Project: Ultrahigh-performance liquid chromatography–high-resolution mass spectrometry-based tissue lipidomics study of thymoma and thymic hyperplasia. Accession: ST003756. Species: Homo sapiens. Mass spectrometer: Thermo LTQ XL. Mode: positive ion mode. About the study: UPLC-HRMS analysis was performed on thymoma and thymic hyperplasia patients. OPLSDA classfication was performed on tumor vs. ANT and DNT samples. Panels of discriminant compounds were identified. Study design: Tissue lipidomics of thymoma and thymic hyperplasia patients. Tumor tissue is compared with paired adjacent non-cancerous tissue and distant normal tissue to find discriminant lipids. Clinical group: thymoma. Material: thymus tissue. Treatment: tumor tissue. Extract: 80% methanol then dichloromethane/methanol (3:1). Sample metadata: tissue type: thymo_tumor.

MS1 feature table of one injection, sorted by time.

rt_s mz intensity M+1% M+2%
32 189.052 1.6e4 - -
32 241.154 1.5e4 - -
32 133.080 1.4e4 - -
32 233.079 1.4e4 - -
32 192.024 1.2e4 - -
32 192.910 1.0e4 - -
33 262.238 1.0e5 - -
33 249.074 9.9e4 - -
33 135.003 7.2e4 - -
33 541.300 6.4e4 - -
33 258.899 3.2e4 - -
33 542.214 3.2e4 - -
33 235.180 2.7e4 - -
33 238.121 2.6e4 - -
33 186.149 2.5e4 - -
33 523.242 2.5e4 - -
33 210.089 2.1e4 - -
33 331.208 1.6e4 - -
33 202.087 1.4e4 - -
33 224.105 1.4e4 - -
33 196.983 1.3e4 - -
33 198.103 1.2e4 - -
33 273.168 1.2e4 - -
33 106.285 1.1e4 - -
33 433.282 9.6e3 - -
34 150.977 4.4e4 - -
34 172.133 3.6e4 - -
34 252.136 3.1e4 - -
34 428.334 2.4e4 - -
34 418.228 2.2e4 - -
34 331.096 1.6e4 - -
34 124.922 1.4e4 - -
34 198.265 1.1e4 - -
35 418.221 8.5e4 20 -
35 569.331 5.6e4 - -
35 214.180 4.3e4 - -
35 569.340 2.1e4 - -
35 551.273 2.0e4 - -
35 350.208 1.4e4 - -
35 207.999 1.3e4 - -
36 106.049 5.2e4 - -
36 682.427 4.5e4 45 -
36 274.220 2.9e4 - -
36 273.494 2.7e4 - -
36 869.394 2.4e4 - -
36 242.212 2.3e4 - -
36 456.173 1.8e4 - -
36 312.253 1.4e4 - -
36 447.262 1.4e4 - -
36 113.293 1.1e4 - -
37 400.281 9.4e4 - -
37 710.458 9.3e4 38 -
37 274.249 9.3e4 - -
37 274.294 7.0e4 - -
37 660.446 6.3e4 55 -
37 474.284 4.6e4 - -
37 425.127 4.5e4 - -
37 200.053 4.4e4 - -
37 228.196 3.5e4 - -
37 460.277 3.5e4 - -
37 742.426 2.7e4 - -
37 422.308 2.5e4 - -
37 200.164 2.3e4 - -
37 334.295 2.2e4 - -
37 530.272 2.0e4 - -
37 742.439 1.7e4 - -
37 483.247 1.6e4 - -
37 288.248 1.5e4 - -
37 462.275 1.5e4 - -
37 279.093 1.5e4 - -
37 467.181 1.1e4 - -
37 108.061 1.0e4 - -
37 455.216 9.2e3 - -
38 275.272 9.0e4 - -
38 283.742 7.9e4 - -
38 198.183 6.2e4 - -
38 444.307 2.9e4 - -
38 682.436 2.7e4 - -
38 429.462 2.7e4 - -
38 800.215 2.4e4 - -
38 404.221 2.4e4 - -
38 966.282 2.3e4 - -
38 818.407 2.3e4 - -
38 260.259 2.1e4 - -
38 274.803 2.0e4 - -
38 618.423 1.8e4 - -
38 512.273 1.4e4 - -
38 241.573 1.3e4 - -
38 524.627 1.2e4 - -
38 283.839 1.2e4 - -
38 256.251 9.2e3 - -
39 770.458 6.4e4 40 -
39 406.352 5.4e4 - -
39 200.057 4.8e4 - -
39 133.060 3.3e4 - -
39 244.264 2.7e4 - -
39 644.461 2.5e4 - -
39 732.502 2.1e4 - -
39 846.439 2.1e4 - -
39 546.303 2.1e4 - -
39 256.255 1.5e4 - -
39 315.524 1.2e4 - -
39 618.325 1.0e4 - -
39 200.056 4.3e4 - -
39 432.222 2.7e4 - -
39 616.418 2.3e4 - -
39 385.311 2.2e4 - -
39 318.330 1.5e4 - -
39 277.281 1.4e4 - -
39 272.961 1.1e4 - -
39 283.548 1.1e4 - -
39 245.267 8.7e3 - -
40 274.257 7.1e4 - -
40 644.450 6.4e4 - -
40 540.305 2.7e4 - -
40 200.237 1.7e4 - -
40 488.299 1.6e4 - -
40 189.179 1.5e4 - -
40 275.599 1.4e4 - -
40 268.228 1.3e4 - -
40 246.153 1.3e4 - -
40 434.384 1.1e4 - -
40 242.239 9.3e3 - -
41 186.222 9.6e4 - -
41 273.262 3.0e4 - -
41 332.198 1.7e4 - -
41 748.427 1.7e4 - -
41 345.203 1.6e4 - -
41 295.246 1.2e4 - -
42 256.264 7.2e4 - -
42 301.178 5.4e4 - -
42 324.274 3.0e4 - -
42 314.269 1.8e4 - -
42 750.431 1.8e4 - -
42 526.290 1.7e4 - -
43 263.222 2.5e4 - -
43 748.417 2.0e4 - -
43 435.156 1.9e4 - -
43 397.268 1.8e4 - -
43 341.243 1.3e4 - -
43 433.250 1.2e4 - -
43 668.072 1.2e4 - -
44 294.243 5.9e4 - -
44 597.338 5.0e4 30 -
44 156.077 4.8e4 - -
44 397.200 3.0e4 - -
44 641.363 2.7e4 - -
44 569.524 2.5e4 - -
44 558.304 2.3e4 37 -
44 376.320 1.5e4 - -
44 579.233 1.3e4 - -
44 685.389 1.2e4 - -
45 620.436 6.8e4 26 -
45 535.207 6.0e4 23 -
45 270.244 3.0e4 - -
45 314.342 3.0e4 - -
45 664.460 2.3e4 - -
45 221.060 1.7e4 - -
45 480.333 1.7e4 - -
45 344.316 9.5e3 - -
46 320.256 8.3e4 13 -
46 302.313 4.0e4 - -
46 506.252 3.5e4 - -
46 493.311 2.9e4 - -
46 317.115 2.7e4 - -
46 898.608 2.5e4 55 -
46 297.290 2.4e4 - -
46 328.357 2.1e4 - -
46 787.457 2.1e4 54 -
46 831.484 2.1e4 43 -
46 811.574 2.0e4 - -
46 383.278 2.0e4 - -
46 286.274 1.8e4 - -
46 542.310 1.6e4 - -
46 416.336 1.5e4 - -
46 875.511 1.3e4 - -
46 458.320 1.3e4 - -
46 942.633 1.2e4 - -
46 264.066 9.2e3 - -
46 810.555 7.5e4 39 10
46 568.338 5.7e4 21 -
46 405.260 5.5e4 24 -
46 854.581 4.4e4 53 -
46 372.310 3.8e4 - -
46 368.424 3.5e4 - -
46 449.286 3.4e4 30 -
46 743.431 3.2e4 40 -
46 699.406 3.2e4 44 -
46 258.280 2.5e4 - -
46 392.315 1.6e4 - -
46 516.387 1.6e4 - -
46 398.362 1.6e4 - -
46 272.296 1.1e4 - -
47 428.336 8.5e4 24 -
47 384.311 7.5e4 26 -
47 354.336 5.8e4 18 -
47 398.326 4.2e4 26 34
47 472.362 4.0e4 29 -
47 498.283 3.7e4 28 -
47 655.380 3.7e4 39 -
47 448.341 3.0e4 35 -
47 579.544 3.0e4 - -
47 611.354 2.8e4 31 -
47 810.570 2.2e4 - -
47 723.518 1.9e4 - -
47 384.356 1.6e4 - -
47 329.316 1.5e4 - -
47 390.336 1.4e4 - -
47 520.269 1.4e4 - -
47 327.301 1.1e4 - -
48 520.353 4.4e4 - -
48 423.305 3.5e4 - -
48 562.318 3.4e4 29 -
48 520.318 2.8e4 - -
48 520.326 2.6e4 34 -
48 371.363 2.5e4 - -
48 361.234 2.0e4 - -
48 364.261 1.9e4 - -
48 276.232 1.9e4 - -
48 486.340 1.3e4 - -
48 582.294 9.7e3 - -
48 372.347 9.6e3 - -
49 308.280 1.0e5 - -
49 288.200 5.8e4 - -
49 282.279 5.6e4 13 -
49 308.295 5.1e4 24 -
49 558.294 4.7e4 - -
49 502.292 4.6e4 27 -
49 595.538 2.9e4 27 -
49 581.560 2.9e4 39 -
49 567.328 2.3e4 - -
49 667.633 2.2e4 39 -
49 442.352 1.9e4 - -
49 698.496 1.9e4 - -
49 116.143 1.6e4 - -
49 362.245 1.4e4 - -
49 279.232 1.3e4 - -
49 291.253 9.4e3 - -
49 572.334 8.5e3 - -
50 324.290 8.3e4 16 -
50 458.347 8.1e4 17 -
50 444.404 7.7e4 14 -
50 597.555 4.0e4 41 -
50 683.628 3.8e4 41 -
50 311.013 3.1e4 - -
50 534.284 2.9e4 31 -
50 542.320 2.7e4 - -
50 264.254 2.3e4 - -
50 450.357 2.3e4 - -
50 284.331 1.5e4 - -
50 523.301 1.3e4 - -
50 398.232 1.2e4 - -
50 714.490 1.0e4 - -
50 442.315 1.0e4 - -
51 570.354 6.5e4 31 -
51 414.321 3.9e4 19 -
51 576.330 3.2e4 - -
51 498.355 3.1e4 - -
51 130.086 1.8e4 - -
51 369.347 1.8e4 - -
51 644.493 1.7e4 62 -
51 370.294 1.6e4 - -
51 511.302 1.6e4 - -
51 478.291 1.3e4 - -
51 528.327 1.2e4 - -
51 523.244 1.2e4 - -
51 415.389 1.1e4 - -
52 508.338 5.0e4 24 -
52 512.415 4.5e4 28 -
52 502.315 4.3e4 42 -
52 556.440 4.3e4 23 -
52 342.337 4.0e4 - -
52 600.466 2.4e4 36 -
52 252.233 1.8e4 - -
52 103.131 1.4e4 - -
52 688.518 1.2e4 - -
52 616.345 1.1e4 - -
52 1039.666 8.7e3 - -
53 526.409 1.6e4 - -
53 368.352 1.5e4 - -
53 399.394 1.3e4 - -
53 524.297 1.2e4 - -
53 113.107 9.3e3 - -
54 336.326 4.7e4 24 28
54 424.363 3.9e4 - -
54 468.389 3.9e4 - -
54 496.414 2.8e4 36 -
54 674.461 2.7e4 44 -
54 444.367 2.7e4 - -
54 242.285 2.3e4 - -
54 658.508 2.2e4 - -
54 1016.673 1.7e4 - -
54 384.338 1.4e4 - -
54 702.533 1.4e4 - -
54 1041.686 1.2e4 - -
54 390.276 1.2e4 - -
54 654.330 8.9e3 - -
55 1015.627 5.5e4 38 -
55 497.374 4.2e4 - -
55 452.373 4.0e4 28 -
55 614.482 3.9e4 29 -
55 412.378 1.8e4 - -
55 478.323 1.6e4 - -
55 497.625 1.1e4 - -
55 480.330 9.6e3 - -
56 326.306 9.2e4 13 -
56 570.456 4.8e4 37 -
56 198.184 4.0e4 - -
56 124.086 3.8e4 - -
56 1041.646 3.7e4 - -
56 560.310 3.6e4 - -
56 566.302 3.4e4 - -
56 312.326 2.5e4 - -
56 538.307 2.4e4 - -
56 530.323 1.6e4 - -
56 468.344 1.6e4 - -
56 504.341 1.5e4 - -
56 130.590 1.4e4 - -
56 124.337 1.2e4 - -
56 228.232 1.2e4 - -
56 580.290 1.2e4 - -
56 470.383 8.5e3 - -
56 526.430 6.9e4 28 -
56 497.356 5.3e4 - -
56 380.337 3.1e4 - -
56 478.330 2.7e4 - -
56 295.275 2.0e4 - -
56 515.312 1.5e4 69 -
56 966.272 1.3e4 - -
56 505.343 1.1e4 - -
56 214.090 1.0e4 - -
56 618.415 9.5e3 - -
57 482.405 7.2e4 29 -
57 533.503 5.8e4 33 -
57 497.321 3.0e4 - -
57 522.380 2.9e4 - -
57 336.311 2.4e4 - -
57 374.303 1.7e4 - -
57 370.404 1.4e4 - -
57 522.402 1.2e4 - -
57 528.320 1.1e4 - -
58 531.273 6.0e4 25 -
58 1043.703 3.3e4 53 -
58 429.456 1.6e4 - -
58 975.639 1.5e4 52 -
58 557.502 1.4e4 - -
58 446.419 1.3e4 - -
58 459.307 1.1e4 - -
59 438.378 5.8e4 23 -
59 326.378 3.9e4 - -
59 975.674 2.0e4 39 -
59 312.363 1.4e4 - -
59 348.287 8.9e3 - -
59 242.248 8.7e3 - -
60 402.394 1.0e5 15 -
60 506.359 4.0e4 31 -
60 977.691 3.7e4 60 -
60 583.323 3.0e4 40 -
60 328.321 1.6e4 - -
60 661.544 1.4e4 - -
60 533.430 1.2e4 55 -
60 245.227 9.1e3 - -
61 601.334 6.6e4 22 -
61 585.270 6.1e4 28 -
61 318.219 5.9e4 20 -
61 618.360 4.9e4 21 -
61 581.500 4.1e4 35 -
61 263.237 3.9e4 23 -
61 1003.706 3.7e4 50 -
61 200.056 2.1e4 - -
61 316.230 1.9e4 - -
61 574.385 1.9e4 - -
61 456.289 1.6e4 - -
61 628.498 1.3e4 38 -
61 933.628 1.2e4 - -
61 619.497 1.2e4 - -
61 959.644 1.1e4 - -
61 963.713 9.5e3 - -
61 443.333 9.2e3 - -
61 643.470 9.1e3 - -
61 411.286 9.1e3 - -
61 468.358 8.8e3 - -
61 672.524 8.5e3 - -
62 189.102 1.0e5 - -
62 444.383 5.6e4 33 -
62 617.596 3.5e4 42 -
62 584.471 2.4e4 - -
62 530.404 1.3e4 - -
62 470.342 1.3e4 - -
62 554.175 9.4e3 - -
63 364.216 3.5e4 - -
63 350.326 3.1e4 24 -
63 394.353 3.1e4 28 -
63 280.256 2.8e4 - -
63 314.342 1.8e4 - -
63 989.728 1.2e4 - -
63 442.346 1.0e4 - -
64 482.376 2.7e4 - -
64 376.318 2.3e4 - -
64 540.446 2.1e4 44 -
